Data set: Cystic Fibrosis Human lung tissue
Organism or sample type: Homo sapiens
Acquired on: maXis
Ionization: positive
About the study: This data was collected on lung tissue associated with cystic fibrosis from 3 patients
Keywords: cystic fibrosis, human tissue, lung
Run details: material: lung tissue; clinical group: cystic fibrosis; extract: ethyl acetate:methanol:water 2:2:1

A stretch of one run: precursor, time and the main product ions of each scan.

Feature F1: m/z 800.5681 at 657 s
> 146.9813 / 142
> 184.0731 / 1000
> 185.0757 / 164
> 186.0753 / 94
> 784.5738 / 65
> 790.5569 / 113
> 794.5873 / 79
> 796.6075 / 183
> 797.6002 / 137
> 798.5644 / 100

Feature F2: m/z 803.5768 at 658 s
> 146.9812 / 973
> 184.0724 / 1000
> 601.5121 / 310
> 623.5005 / 445
> 624.4946 / 108
> 748.4803 / 94
> 790.5633 / 94
> 791.5611 / 133
> 794.6066 / 139
> 795.5913 / 128

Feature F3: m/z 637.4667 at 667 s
> 117.0899 / 62
> 124.0801 / 105
> 131.0729 / 74
> 133.0864 / 376
> 177.1116 / 91
> 620.4404 / 83
> 628.9545 / 354
> 629.4612 / 173
> 629.9622 / 118
> 637.4700 / 1000

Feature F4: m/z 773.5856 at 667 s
> 184.0736 / 1000
> 185.0758 / 90
> 769.5886 / 55
> 770.5851 / 42
> 773.5842 / 151

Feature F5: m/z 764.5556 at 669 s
> 125.0010 / 67
> 146.9818 / 77
> 184.0734 / 1000
> 185.0771 / 45
> 762.6025 / 89
> 764.5540 / 75

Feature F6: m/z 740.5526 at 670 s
> 146.9806 / 67
> 184.0736 / 1000
> 185.0753 / 60
> 603.5314 / 115
> 740.5545 / 145

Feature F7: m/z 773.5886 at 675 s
> 184.0738 / 1000
> 185.0768 / 99
> 769.5916 / 58
> 770.6018 / 155
> 771.6084 / 133
> 773.5898 / 90

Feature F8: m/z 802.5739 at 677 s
> 125.0002 / 56
> 146.9812 / 378
> 184.0727 / 1000
> 185.0754 / 84
> 601.5161 / 91
> 623.5084 / 138
> 798.5941 / 87
> 799.6028 / 122
> 800.6628 / 72
> 802.5738 / 203

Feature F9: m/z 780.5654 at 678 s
> 146.9812 / 125
> 184.0736 / 1000
> 185.0780 / 41
> 597.4810 / 48
> 780.5684 / 146

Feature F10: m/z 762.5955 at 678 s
> 125.0003 / 77
> 146.9823 / 161
> 184.0733 / 1000
> 185.0760 / 79
> 514.4540 / 53
> 697.5215 / 106
> 758.5654 / 117
> 759.5692 / 139
> 760.5826 / 155
> 762.5978 / 125

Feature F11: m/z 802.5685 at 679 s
> 146.9809 / 130
> 184.0732 / 1000
> 623.5029 / 75
> 771.6023 / 73
> 782.5638 / 78
> 798.5726 / 140
> 799.6104 / 95
> 800.5901 / 79
> 800.6167 / 116
> 802.5724 / 128

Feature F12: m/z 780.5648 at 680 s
> 146.9804 / 106
> 184.0726 / 1000
> 185.0749 / 61
> 389.3047 / 55
> 756.5544 / 47
> 780.5648 / 122

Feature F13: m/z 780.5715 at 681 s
> 146.9827 / 61
> 184.0725 / 1000
> 185.0746 / 43
> 389.3065 / 43

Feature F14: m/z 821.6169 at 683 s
> 146.9825 / 198
> 184.0729 / 1000
> 185.0771 / 75
> 756.5496 / 149
> 810.5975 / 134
> 811.6055 / 108
> 817.5956 / 86
> 818.5862 / 62
> 819.6006 / 52
> 821.6133 / 76

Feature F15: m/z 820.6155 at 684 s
> 124.9996 / 75
> 146.9811 / 125
> 184.0735 / 1000
> 185.0756 / 122
> 649.5184 / 64
> 810.5952 / 178
> 811.5987 / 59
> 817.5789 / 64
> 818.5975 / 89
> 820.6242 / 195

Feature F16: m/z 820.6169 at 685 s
> 146.9803 / 46
> 184.0731 / 1000
> 185.0744 / 55
> 649.5135 / 42
> 650.5161 / 51
> 756.5493 / 46
> 810.5984 / 93
> 811.6000 / 69
> 818.6061 / 52
> 820.6113 / 126

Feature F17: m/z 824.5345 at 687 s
> 146.9813 / 357
> 184.0731 / 1000
> 573.4772 / 103
> 649.5085 / 106
> 756.5446 / 214
> 757.5422 / 104
> 810.5953 / 253
> 811.6055 / 121
> 821.6161 / 100
> 824.5402 / 239

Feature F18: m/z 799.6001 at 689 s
> 146.9813 / 125
> 184.0731 / 1000
> 185.0743 / 77
> 760.5783 / 68
> 761.5884 / 77
> 782.5594 / 60
> 783.5667 / 120
> 796.5992 / 79
> 797.6121 / 72
> 799.6113 / 89

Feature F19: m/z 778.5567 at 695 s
> 146.9816 / 383
> 184.0723 / 1000
> 185.0757 / 141
> 577.5167 / 134
> 599.5018 / 201
> 734.5670 / 111
> 756.5523 / 87
> 774.5430 / 239
> 775.5381 / 207
> 776.5476 / 84

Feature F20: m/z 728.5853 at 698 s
> 133.0854 / 43
> 146.9819 / 48
> 184.0737 / 1000
> 185.0735 / 47
> 723.5453 / 64
> 725.5521 / 82
> 726.5029 / 53
> 728.5825 / 130

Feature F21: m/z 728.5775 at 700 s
> 124.9987 / 93
> 146.9836 / 45
> 184.0730 / 1000
> 185.0783 / 94
> 725.5563 / 62

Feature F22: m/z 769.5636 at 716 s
> 146.9819 / 178
> 184.0733 / 1000
> 185.0756 / 82
> 599.5018 / 106
> 723.4909 / 84
> 756.5519 / 227
> 757.5510 / 103
> 760.5866 / 137
> 761.5849 / 116
> 766.5707 / 77

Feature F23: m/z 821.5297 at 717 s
> 146.9802 / 228
> 184.0740 / 1000
> 337.2782 / 157
> 339.2862 / 160
> 551.5009 / 104
> 573.4907 / 149
> 697.4733 / 162
> 756.5526 / 299
> 757.5404 / 98
> 760.5912 / 114

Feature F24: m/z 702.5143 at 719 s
> 184.0726 / 1000
> 185.0794 / 122
> 186.0778 / 42
> 339.2870 / 72
> 340.2923 / 43
> 364.2586 / 64
> 561.5181 / 43
> 575.5204 / 45
> 702.5110 / 208

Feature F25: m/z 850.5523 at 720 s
> 146.9812 / 624
> 184.0724 / 342
> 575.5035 / 1000
> 576.5048 / 413
> 577.5143 / 268
> 599.4962 / 265
> 600.5012 / 175
> 782.5703 / 429
> 783.5652 / 264
> 850.5596 / 401

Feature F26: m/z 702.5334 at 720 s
> 184.0731 / 1000
> 185.0764 / 64
> 339.2920 / 240
> 356.0686 / 65
> 359.0340 / 53
> 364.2643 / 138
> 365.2622 / 105
> 371.1025 / 54
> 373.0992 / 89
> 562.5172 / 77

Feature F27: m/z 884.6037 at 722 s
> 146.9789 / 27
> 184.0755 / 76
> 283.0183 / 62
> 286.9953 / 35
> 387.2911 / 28
> 603.5244 / 33
> 625.5220 / 52
> 626.5226 / 41
> 850.5408 / 25
> 884.6042 / 1000

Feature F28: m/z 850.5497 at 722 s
> 146.9822 / 299
> 184.0710 / 418
> 575.5010 / 1000
> 576.5027 / 270
> 577.5141 / 244
> 578.5138 / 133
> 599.4939 / 160
> 782.5646 / 305
> 783.5665 / 189
> 850.5529 / 416

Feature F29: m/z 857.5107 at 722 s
> 184.0734 / 1000
> 264.2668 / 793
> 282.2746 / 166
> 283.0183 / 228
> 520.5065 / 361
> 538.5167 / 241
> 576.5013 / 197
> 844.6087 / 243
> 854.5677 / 314
> 855.5676 / 258

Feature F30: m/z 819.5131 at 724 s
> 146.9827 / 131
> 184.0735 / 1000
> 339.2916 / 188
> 340.2925 / 231
> 361.2727 / 161
> 459.2483 / 133
> 481.2357 / 177
> 782.5629 / 161
> 815.6800 / 142
> 819.5128 / 303
